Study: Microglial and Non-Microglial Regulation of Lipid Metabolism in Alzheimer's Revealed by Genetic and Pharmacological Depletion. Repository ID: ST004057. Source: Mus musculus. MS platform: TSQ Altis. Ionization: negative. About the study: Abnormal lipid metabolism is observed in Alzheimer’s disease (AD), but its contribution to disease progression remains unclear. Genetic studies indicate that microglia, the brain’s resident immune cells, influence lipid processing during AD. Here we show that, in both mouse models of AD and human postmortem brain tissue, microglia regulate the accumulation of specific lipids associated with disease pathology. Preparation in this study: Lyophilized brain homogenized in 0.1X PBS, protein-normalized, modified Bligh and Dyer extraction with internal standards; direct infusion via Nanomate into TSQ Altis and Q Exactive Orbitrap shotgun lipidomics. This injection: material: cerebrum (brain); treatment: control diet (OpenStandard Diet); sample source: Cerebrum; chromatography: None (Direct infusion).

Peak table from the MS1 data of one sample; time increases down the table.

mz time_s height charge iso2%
974.7 1 1.6e4 - -
653.6 1 1.6e4 - -
522.4 2 1.4e4 - -
637.7 2 1.2e4 - -
999.6 2 7.6e3 - -
596.2 2 1.5e4 - -
617.1 2 1.1e4 - -
924.7 3 1.7e4 - -
981.5 3 1.7e4 - -
640.2 3 1.7e4 - -
779.3 3 1.7e4 - -
902.1 3 1.6e4 - -
626.4 3 1.6e4 - -
538.6 3 1.5e4 - -
511.3 3 1.5e4 - -
732.0 3 1.4e4 - -
975.2 3 1.1e4 - -
617.7 3 1.1e4 - -
973.7 4 1.6e4 - -
733.2 4 1.4e4 - -
644.6 4 1.4e4 - -
669.5 4 1.7e4 - -
758.2 4 1.5e4 - -
771.2 4 1.4e4 - -
897.0 4 1.3e4 - -
623.8 4 1.2e4 - -
618.2 4 9.5e3 - -
584.7 5 1.7e4 - -
637.0 5 1.7e4 - -
593.3 5 1.6e4 - -
991.0 5 1.6e4 - -
901.6 5 1.5e4 - -
630.2 5 1.4e4 - -
919.9 5 1.2e4 - -
937.7 5 1.1e4 - -
607.5 5 1.7e4 - -
965.5 5 1.7e4 - -
992.8 5 1.7e4 - -
595.9 5 1.6e4 - -
944.8 5 1.6e4 - -
656.0 5 1.6e4 - -
667.4 5 1.5e4 - -
523.3 5 1.3e4 - -
590.1 5 9.2e3 - -
534.2 5 9.0e3 - -
661.7 6 1.7e4 - -
622.0 6 1.6e4 - -
667.9 6 1.6e4 - -
606.8 6 1.3e4 - -
603.9 6 1.2e4 - -
524.0 6 1.2e4 - -
615.7 6 1.1e4 - -
653.2 6 8.8e3 - -
525.6 6 1.5e4 - -
527.7 6 1.4e4 - -
675.6 6 1.2e4 - -
928.8 7 1.7e4 - -
696.8 7 1.4e4 - -
594.5 7 1.4e4 - -
927.3 7 1.1e4 - -
614.5 7 1.0e4 - -
976.4 7 8.4e3 - -
610.4 7 1.7e4 - -
617.6 7 1.1e4 - -
649.3 7 1.1e4 - -
582.7 7 1.1e4 - -
664.1 7 9.2e3 - -
589.3 8 1.6e4 - -
533.5 8 1.6e4 - -
561.9 8 1.6e4 - -
515.5 8 1.1e4 - -
512.6 9 1.6e4 - -
953.3 9 1.5e4 - -
935.5 9 1.2e4 - -
913.0 9 8.8e3 - -
930.0 9 1.6e4 1 -
957.9 9 1.0e4 - -
951.2 10 1.4e4 - -
961.1 10 1.4e4 - -
983.4 11 1.6e4 - -
990.8 13 1.5e4 - -
969.6 19 1.2e4 - -
989.6 24 1.6e4 - -
